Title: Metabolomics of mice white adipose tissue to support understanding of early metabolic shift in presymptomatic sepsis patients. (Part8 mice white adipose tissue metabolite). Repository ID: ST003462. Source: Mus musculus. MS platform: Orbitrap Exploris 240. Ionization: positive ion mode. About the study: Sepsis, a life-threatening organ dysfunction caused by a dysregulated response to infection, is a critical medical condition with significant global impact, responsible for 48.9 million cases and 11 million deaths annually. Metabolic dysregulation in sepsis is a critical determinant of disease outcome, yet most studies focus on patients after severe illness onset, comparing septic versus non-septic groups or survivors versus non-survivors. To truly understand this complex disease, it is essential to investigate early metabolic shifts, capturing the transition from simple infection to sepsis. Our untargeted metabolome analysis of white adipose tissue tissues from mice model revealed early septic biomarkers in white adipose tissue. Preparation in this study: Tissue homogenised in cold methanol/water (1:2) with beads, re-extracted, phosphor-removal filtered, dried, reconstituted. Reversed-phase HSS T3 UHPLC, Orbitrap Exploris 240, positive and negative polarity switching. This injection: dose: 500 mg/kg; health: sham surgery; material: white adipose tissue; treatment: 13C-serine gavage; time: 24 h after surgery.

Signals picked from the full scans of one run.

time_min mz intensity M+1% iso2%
7.10 845.763 3.6e5 161 -
7.10 708.139 3.6e5 - -
7.10 846.669 3.3e5 87 -
7.10 939.848 3.2e5 - -
7.10 777.722 3.0e5 - -
7.10 771.156 3.0e5 - -
7.10 471.259 2.8e5 - -
7.10 616.722 2.8e5 - -
7.10 580.331 2.6e5 77 -
7.10 705.472 2.6e5 - -
7.10 778.007 2.4e5 - -
7.10 851.864 2.3e5 - -
7.10 846.570 2.2e5 - -
7.10 775.241 2.1e5 - -
7.10 227.175 2.1e5 - -
7.10 707.054 2.0e5 86 -
7.10 772.517 2.0e5 - -
7.10 104.963 2.0e5 - -
7.11 663.383 1.2e6 79 -
7.11 656.172 7.4e5 - -
7.11 511.328 7.1e5 - -
7.11 721.424 6.7e5 146 -
7.11 656.374 6.7e5 - -
7.11 245.138 6.6e5 - -
7.11 88.021 5.3e5 - -
7.11 670.381 5.2e5 - -
7.11 820.466 4.6e5 - -
7.11 824.963 4.3e5 83 -
7.11 167.107 3.7e5 - -
7.11 674.372 3.6e5 - -
7.11 380.218 3.4e5 - -
7.11 227.128 3.3e5 - -
7.11 837.724 3.1e5 - -
7.11 819.713 3.1e5 - -
7.11 769.700 2.8e5 - -
7.11 909.941 2.1e5 - -
7.11 74.060 1.6e5 - -
7.12 481.400 7.2e5 - -
7.12 544.317 6.6e5 - -
7.12 698.908 5.6e5 73 -
7.12 534.327 4.7e5 - -
7.12 430.230 2.2e5 - -
7.13 723.764 6.3e5 102 -
7.13 533.341 6.0e5 - -
7.13 485.768 5.0e5 - -
7.13 737.139 4.8e5 - -
7.13 736.890 4.7e5 121 -
7.13 852.696 2.8e5 - -
7.13 184.133 2.3e5 - -
7.14 821.458 1.0e6 64 -
7.14 821.208 6.8e5 137 -
7.14 831.464 6.8e5 158 -
7.14 219.138 6.6e5 - -
7.14 548.356 6.1e5 - -
7.14 229.143 6.1e5 - -
7.14 332.197 5.7e5 - -
7.14 301.162 4.8e5 - -
7.14 687.395 4.6e5 - -
7.14 335.134 3.7e5 - -
7.14 477.274 3.3e5 - -
7.14 373.245 2.4e5 - -
7.14 199.180 2.0e5 - -
7.14 128.107 1.7e5 - -
7.16 807.204 8.8e5 - -
7.16 229.227 8.7e5 - -
7.16 241.141 8.3e5 - -
7.16 807.455 7.0e5 56 -
7.16 555.354 6.1e5 56 -
7.16 819.666 5.7e5 - -
7.16 794.949 4.9e5 - -
7.16 794.697 4.8e5 79 -
7.16 259.154 4.3e5 - -
7.16 757.383 3.2e5 - -
7.16 798.451 2.8e5 - -
7.16 137.096 2.7e5 - -
7.16 119.085 2.4e5 - -
7.16 113.096 2.3e5 - -
7.17 819.265 1.3e6 - -
7.17 819.064 1.2e6 - -
7.17 358.270 1.1e6 20 -
7.17 151.112 1.0e6 - -
7.17 819.466 1.0e6 - -
7.17 169.122 6.8e5 - -
7.17 168.138 5.5e5 - -
7.17 577.367 4.9e5 - -
7.17 840.068 4.9e5 - -
7.17 682.724 4.9e5 75 -
7.17 374.229 4.8e5 - -
7.17 839.665 4.3e5 - -
7.17 380.252 3.8e5 - -
7.17 81.070 3.6e5 - -
7.17 775.704 3.5e5 - -
7.17 818.864 3.2e5 - -
7.17 840.265 3.0e5 - -
7.17 819.864 2.9e5 - -
7.17 186.149 2.7e5 - -
7.17 299.147 2.5e5 - -
7.17 775.453 2.0e5 - -
7.17 823.421 1.8e5 - -
7.17 211.133 1.8e5 - -
7.17 195.099 1.6e5 - -
7.18 107.085 1.0e6 - -
7.18 223.130 8.0e5 - -
7.18 400.221 6.6e5 - -
7.18 501.311 6.3e5 - -
7.18 674.847 5.1e5 - -
7.18 599.381 4.8e5 55 -
7.18 321.131 4.6e5 - -
7.18 488.777 3.6e5 - -
7.18 664.858 3.3e5 83 -
7.18 678.362 3.0e5 - -
7.18 820.733 2.8e5 87 -
7.18 628.348 2.5e5 - -
7.18 865.476 2.4e5 - -
7.18 163.075 2.3e5 - -
7.18 149.023 1.8e5 - -
7.19 671.867 4.3e5 53 -
7.19 685.164 3.8e5 - -
7.19 776.450 2.6e5 - -
7.19 761.029 2.4e5 - -
7.20 417.250 9.8e5 - -
7.20 843.222 9.0e5 - -
7.20 842.971 7.7e5 82 -
7.20 414.237 6.9e5 - -
7.20 344.254 6.6e5 - -
7.20 330.239 4.2e5 - -
7.20 842.718 3.7e5 - -
7.20 698.745 2.7e5 - -
7.20 742.090 2.5e5 135 -
7.20 685.413 2.4e5 - -
7.20 352.221 1.8e5 - -
7.20 222.113 1.5e5 - -
7.21 337.125 7.5e5 - -
7.21 164.074 7.3e5 - -
7.21 629.031 6.0e5 95 -
7.21 517.289 5.7e5 - -
7.21 689.049 5.1e5 113 -
7.21 403.198 4.6e5 - -
7.21 583.685 4.2e5 - -
7.21 273.167 4.0e5 - -
7.21 643.407 3.8e5 - -
7.21 826.954 2.5e5 - -
7.21 575.004 2.2e5 - -
7.21 722.920 2.1e5 - -
7.22 756.630 5.4e5 - -
7.22 759.451 3.8e5 146 -
7.22 431.286 3.5e5 - -
7.22 756.829 3.4e5 - -
7.22 117.091 3.3e5 - -
7.22 809.281 3.1e5 - -
7.22 207.159 3.1e5 - -
7.22 175.133 1.5e5 - -
7.23 315.168 1.3e6 - -
7.23 888.500 8.0e5 - -
7.23 759.701 6.6e5 - -
7.23 504.751 5.8e5 60 -
7.23 825.211 5.1e5 81 -
7.23 612.821 4.9e5 - -
7.23 817.471 4.0e5 78 -
7.23 824.957 3.9e5 140 -
7.23 861.147 3.2e5 97 -
7.23 101.060 2.9e5 - -
7.23 749.427 2.9e5 123 -
7.23 687.432 2.1e5 - -
7.23 809.445 1.7e5 - -
7.24 332.197 1.3e6 - -
7.24 103.039 1.0e6 - -
7.24 177.112 9.9e5 - -
7.24 199.094 8.8e5 - -
7.24 127.015 7.2e5 - -
7.24 327.170 5.2e5 - -
7.24 832.493 4.4e5 - -
7.24 121.049 4.2e5 - -
7.24 858.457 3.5e5 89 -
7.24 131.107 1.7e5 - -
7.24 820.451 1.7e5 - -
7.24 859.458 1.7e5 - -
7.24 181.122 1.6e5 - -
7.26 356.254 9.0e5 - -
7.26 405.192 5.7e5 - -
7.26 644.346 5.5e5 - -
7.26 771.937 3.5e5 - -
7.26 771.687 2.8e5 132 -
7.27 613.429 7.4e5 - -
7.27 836.973 4.7e5 - -
7.27 133.065 3.9e5 - -
7.27 336.165 3.8e5 - -
7.27 753.530 3.7e5 - -
7.27 747.430 2.7e5 - -
7.27 753.678 2.3e5 - -
7.28 151.112 1.4e6 - -
7.28 133.101 1.0e6 - -
7.28 179.107 9.2e5 - -
7.28 88.022 9.2e5 - -
7.28 163.061 8.7e5 - -
7.28 223.130 8.5e5 - -
7.28 93.070 8.1e5 - -
7.28 181.071 7.8e5 - -
7.28 601.357 4.3e5 - -
7.28 189.037 4.1e5 - -
